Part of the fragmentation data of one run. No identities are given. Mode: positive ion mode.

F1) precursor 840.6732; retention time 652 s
117.090(10%),
175.131(9%),
227.196(100%),
337.099(12%),
365.134(12%),
525.347(12%),
621.417(9%),
641.429(9%),
838.663(10%),
840.667(71%)

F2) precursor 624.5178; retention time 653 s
153.088(11%),
155.105(15%),
183.099(43%),
277.178(13%),
434.352(10%),
621.445(100%),
621.544(18%),
622.449(79%),
622.554(12%),
624.509(15%)

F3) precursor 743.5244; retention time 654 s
175.131(43%),
233.172(32%),
300.288(27%),
309.278(51%),
544.507(63%),
545.512(32%),
562.516(100%),
563.519(36%),
724.570(60%),
725.577(42%)

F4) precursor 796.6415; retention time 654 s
117.089(12%),
133.083(6%),
227.198(100%),
228.201(23%),
251.123(6%),
311.292(5%),
365.159(8%),
793.586(7%),
794.604(8%),
796.642(34%)

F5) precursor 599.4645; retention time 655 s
163.143(2%),
183.100(3%),
195.098(4%),
295.189(3%),
317.170(44%),
318.175(3%),
411.361(100%),
412.363(32%),
413.373(3%),
597.468(3%)

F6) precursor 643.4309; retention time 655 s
167.105(6%),
233.072(19%),
297.235(7%),
333.167(10%),
339.250(8%),
405.350(8%),
411.360(13%),
640.470(6%),
641.480(22%),
643.433(100%)

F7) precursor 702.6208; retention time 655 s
309.276(100%),
310.281(19%),
311.292(26%),
323.255(4%),
365.134(26%),
417.225(6%),
644.434(6%),
699.468(6%),
699.534(10%),
700.468(7%)

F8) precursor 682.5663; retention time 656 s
337.103(25%),
338.106(13%),
339.107(4%),
365.134(100%),
366.137(33%),
367.144(6%),
401.231(4%),
679.551(15%),
680.547(10%),
682.566(29%)

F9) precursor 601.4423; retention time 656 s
317.169(89%),
318.176(11%),
319.184(12%),
365.135(6%),
411.361(100%),
412.362(32%),
413.367(7%),
599.424(4%),
599.458(5%),
601.444(15%)

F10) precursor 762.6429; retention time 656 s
227.198(8%),
283.173(5%),
283.259(100%),
284.262(17%),
307.260(62%),
308.266(8%),
309.274(5%),
323.257(21%),
337.100(12%),
759.551(5%)

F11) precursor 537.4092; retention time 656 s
105.064(11%),
113.056(15%),
133.097(23%),
175.108(10%),
193.123(9%),
211.129(20%),
282.275(28%),
367.359(20%),
535.440(12%),
537.414(100%)

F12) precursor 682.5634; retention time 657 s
337.102(57%),
338.104(15%),
339.107(3%),
365.133(100%),
366.137(43%),
367.138(5%),
401.226(7%),
679.545(21%),
680.545(15%),
682.564(34%)

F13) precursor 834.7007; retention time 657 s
99.077(9%),
115.068(8%),
271.259(8%),
309.276(100%),
310.282(9%),
764.565(60%),
765.564(13%),
766.573(12%),
832.590(8%),
834.700(23%)

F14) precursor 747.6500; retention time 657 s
227.200(3%),
262.250(4%),
307.261(4%),
309.276(100%),
310.281(16%),
311.290(9%),
744.835(6%),
745.176(16%),
745.507(10%),
745.839(4%)

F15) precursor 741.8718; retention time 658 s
117.088(71%),
175.131(65%),
233.171(46%),
309.275(54%),
447.291(54%),
544.512(89%),
562.517(100%),
563.524(40%),
724.568(90%),
739.563(56%)

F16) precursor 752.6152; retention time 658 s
178.126(5%),
227.197(100%),
228.199(11%),
271.229(11%),
311.284(16%),
365.135(6%),
367.200(5%),
629.448(5%),
749.527(8%),
750.570(5%)

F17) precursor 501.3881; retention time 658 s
145.100(6%),
199.167(36%),
203.099(9%),
217.118(7%),
355.259(5%),
365.127(6%),
385.301(5%),
484.405(5%),
488.362(6%),
501.390(100%)

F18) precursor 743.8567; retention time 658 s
117.087(25%),
157.118(31%),
233.173(35%),
262.251(30%),
309.278(100%),
544.507(30%),
562.514(44%),
724.568(37%),
741.559(24%),
741.581(28%)

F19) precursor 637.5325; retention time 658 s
167.103(5%),
183.099(5%),
195.100(4%),
325.190(7%),
329.199(6%),
337.100(7%),
634.469(5%),
634.532(5%),
635.515(38%),
637.537(100%)

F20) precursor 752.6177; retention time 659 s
177.111(4%),
227.197(100%),
228.200(11%),
283.265(3%),
311.291(6%),
337.107(4%),
465.336(5%),
749.578(7%),
750.617(4%),
752.609(58%)

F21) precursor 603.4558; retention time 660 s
227.197(30%),
283.263(8%),
317.171(51%),
319.185(100%),
320.185(15%),
365.132(9%),
412.368(15%),
601.440(12%),
601.468(10%),
603.459(50%)

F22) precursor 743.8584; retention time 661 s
117.088(22%),
157.120(22%),
175.130(35%),
233.173(30%),
309.277(100%),
505.332(23%),
544.502(19%),
562.517(19%),
737.503(19%),
741.568(24%)

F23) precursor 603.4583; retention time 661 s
227.197(26%),
228.200(10%),
317.169(36%),
319.187(100%),
320.189(25%),
337.097(12%),
365.135(19%),
366.134(11%),
601.451(31%),
603.457(44%)

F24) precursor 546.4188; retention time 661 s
199.167(14%),
233.078(12%),
233.112(100%),
234.115(8%),
261.147(19%),
273.259(6%),
283.263(15%),
337.101(27%),
544.396(9%),
546.411(15%)

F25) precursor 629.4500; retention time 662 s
163.107(18%),
233.072(71%),
283.259(100%),
307.259(74%),
319.184(17%),
347.215(16%),
365.137(20%),
505.344(16%),
621.418(17%),
627.450(20%)

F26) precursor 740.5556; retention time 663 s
117.087(75%),
175.128(100%),
215.138(38%),
215.162(33%),
233.171(64%),
447.290(49%),
505.338(45%),
562.516(37%),
679.456(45%),
737.499(34%)

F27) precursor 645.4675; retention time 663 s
109.098(10%),
283.264(35%),
303.186(14%),
333.204(16%),
334.168(8%),
337.099(11%),
387.244(16%),
642.478(8%),
643.438(24%),
645.465(100%)

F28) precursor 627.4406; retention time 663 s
175.130(100%),
233.072(43%),
233.168(80%),
307.259(91%),
323.259(51%),
389.251(48%),
447.292(47%),
505.335(42%),
621.417(52%),
625.456(54%)

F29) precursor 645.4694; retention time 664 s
149.052(16%),
233.076(12%),
281.251(12%),
283.256(36%),
333.164(52%),
334.166(24%),
337.100(27%),
387.247(12%),
643.440(56%),
645.467(100%)

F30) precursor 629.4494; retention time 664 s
233.074(84%),
283.259(100%),
307.261(57%),
319.186(15%),
323.260(13%),
347.218(23%),
381.251(12%),
447.290(14%),
621.411(16%),
627.456(12%)

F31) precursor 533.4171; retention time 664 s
166.091(10%),
198.991(7%),
248.133(10%),
262.243(12%),
415.367(7%),
455.420(7%),
529.457(8%),
531.359(16%),
531.385(15%),
533.410(100%)

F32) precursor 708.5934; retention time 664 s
227.198(62%),
228.200(10%),
243.096(5%),
271.224(3%),
311.290(3%),
312.293(4%),
365.134(100%),
366.137(26%),
367.139(3%),
708.583(26%)

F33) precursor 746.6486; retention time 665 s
309.275(100%),
310.279(20%),
311.293(8%),
380.247(4%),
389.247(5%),
438.284(6%),
744.529(4%),
744.598(5%),
744.843(15%),
746.644(6%)

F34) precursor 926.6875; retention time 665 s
175.128(77%),
186.115(38%),
233.177(53%),
244.163(55%),
291.216(48%),
331.226(40%),
621.416(41%),
922.000(46%),
923.001(43%),
926.691(100%)

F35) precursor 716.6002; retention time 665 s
239.145(12%),
283.261(72%),
307.259(100%),
308.263(14%),
323.253(50%),
324.260(16%),
421.348(7%),
497.271(9%),
713.554(40%),
714.551(39%)

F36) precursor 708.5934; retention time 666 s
227.198(83%),
228.200(10%),
295.260(3%),
311.291(4%),
312.293(5%),
365.134(100%),
366.139(18%),
367.143(4%),
705.568(3%),
708.589(22%)

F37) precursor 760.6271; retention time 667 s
283.261(100%),
307.260(81%),
309.273(14%),
323.256(78%),
324.258(35%),
337.101(19%),
445.229(25%),
757.570(57%),
758.501(11%),
758.578(48%)

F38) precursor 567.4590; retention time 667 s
119.083(11%),
149.096(11%),
186.131(11%),
265.246(9%),
299.307(8%),
310.314(11%),
337.096(13%),
429.325(10%),
470.362(9%),
567.457(100%)

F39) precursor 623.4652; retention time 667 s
117.090(16%),
211.091(24%),
233.169(15%),
389.256(10%),
395.365(15%),
447.299(9%),
505.328(14%),
563.377(15%),
621.506(16%),
623.463(100%)

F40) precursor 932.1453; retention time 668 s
159.131(25%),
175.129(42%),
233.173(29%),
679.460(33%),
737.509(31%),
928.721(26%),
929.161(100%),
929.676(81%),
930.168(55%),
932.132(98%)

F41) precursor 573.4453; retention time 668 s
121.059(10%),
261.144(100%),
262.153(10%),
319.219(12%),
337.105(35%),
365.136(20%),
366.139(9%),
411.367(8%),
412.370(15%),
573.446(49%)

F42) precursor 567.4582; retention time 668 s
82.067(15%),
90.973(9%),
125.092(11%),
149.087(9%),
164.928(11%),
282.281(14%),
307.275(9%),
310.304(17%),
565.429(14%),
567.458(100%)

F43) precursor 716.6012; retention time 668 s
133.082(15%),
239.149(9%),
283.258(97%),
307.260(100%),
323.255(81%),
324.258(23%),
421.353(16%),
645.448(19%),
713.554(76%),
714.560(36%)

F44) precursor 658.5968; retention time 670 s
233.069(10%),
309.275(100%),
310.276(41%),
311.292(79%),
345.203(13%),
345.237(17%),
345.265(12%),
346.247(29%),
403.238(10%),
594.465(13%)

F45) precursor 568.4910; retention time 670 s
109.066(12%),
121.100(20%),
145.098(17%),
151.073(30%),
156.100(11%),
158.106(10%),
163.109(26%),
179.140(13%),
221.146(17%),
411.359(100%)

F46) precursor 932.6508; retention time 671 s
117.087(29%),
157.120(23%),
175.131(30%),
215.146(30%),
866.668(21%),
929.169(34%),
929.665(100%),
930.166(34%),
930.687(25%),
932.648(49%)

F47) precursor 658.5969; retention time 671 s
141.153(6%),
225.073(8%),
309.277(100%),
310.283(9%),
311.291(34%),
312.297(8%),
325.207(6%),
345.238(8%),
377.313(7%),
403.247(15%)

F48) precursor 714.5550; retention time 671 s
245.225(12%),
307.259(26%),
323.255(100%),
324.262(24%),
401.228(10%),
431.271(10%),
645.448(11%),
711.539(10%),
712.562(11%),
714.556(87%)

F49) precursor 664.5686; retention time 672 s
227.197(100%),
228.200(16%),
229.202(4%),
311.289(3%),
365.140(4%),
593.444(3%),
661.486(4%),
661.531(3%),
662.476(4%),
664.561(22%)

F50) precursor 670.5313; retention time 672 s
189.158(7%),
307.260(34%),
309.274(8%),
323.257(68%),
324.258(18%),
337.100(7%),
385.236(9%),
667.508(13%),
667.544(20%),
670.529(100%)

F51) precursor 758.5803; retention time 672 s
227.197(18%),
228.198(23%),
229.199(11%),
323.253(91%),
324.255(10%),
445.234(21%),
755.593(21%),
756.576(20%),
757.031(14%),
758.589(100%)

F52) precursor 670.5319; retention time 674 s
123.112(7%),
245.222(7%),
307.261(38%),
323.257(69%),
324.262(10%),
365.136(9%),
387.248(11%),
667.563(10%),
668.551(8%),
670.527(100%)

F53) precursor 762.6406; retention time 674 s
283.261(100%),
284.268(18%),
307.259(75%),
309.275(24%),
323.255(79%),
324.262(26%),
445.237(22%),
465.374(24%),
759.583(25%),
760.540(16%)

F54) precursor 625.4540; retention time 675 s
115.071(55%),
117.087(70%),
233.170(88%),
323.259(98%),
447.289(47%),
505.332(55%),
563.378(55%),
621.421(90%),
622.514(54%),
623.465(100%)

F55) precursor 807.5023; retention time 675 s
283.261(19%),
284.267(6%),
310.277(6%),
323.253(7%),
324.260(6%),
337.101(26%),
381.261(6%),
493.385(100%),
494.388(32%),
805.621(5%)

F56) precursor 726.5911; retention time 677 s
262.251(17%),
284.270(7%),
359.218(7%),
444.348(6%),
599.463(5%),
659.470(6%),
722.546(6%),
723.571(47%),
724.579(17%),
726.595(100%)

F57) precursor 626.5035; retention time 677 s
99.075(9%),
211.092(14%),
301.241(8%),
307.259(19%),
323.256(38%),
324.258(13%),
447.292(13%),
563.368(14%),
621.413(16%),
626.502(100%)

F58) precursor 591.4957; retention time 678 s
90.970(10%),
180.989(12%),
185.115(8%),
277.140(14%),
283.257(22%),
284.279(11%),
303.184(10%),
338.097(9%),
589.465(100%),
591.493(91%)

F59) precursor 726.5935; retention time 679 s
117.090(8%),
119.083(6%),
233.181(7%),
262.250(23%),
284.259(16%),
285.267(6%),
413.265(6%),
723.583(29%),
724.569(34%),
726.590(100%)

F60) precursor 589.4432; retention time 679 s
121.097(8%),
283.261(36%),
284.267(16%),
305.167(8%),
307.267(7%),
310.299(6%),
365.136(7%),
587.432(14%),
587.540(14%),
589.448(100%)

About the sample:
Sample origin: Homo sapiens
MS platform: maXis
Study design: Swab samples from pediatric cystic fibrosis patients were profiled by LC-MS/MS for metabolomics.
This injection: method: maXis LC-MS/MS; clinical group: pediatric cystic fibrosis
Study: Pediatric CF samples
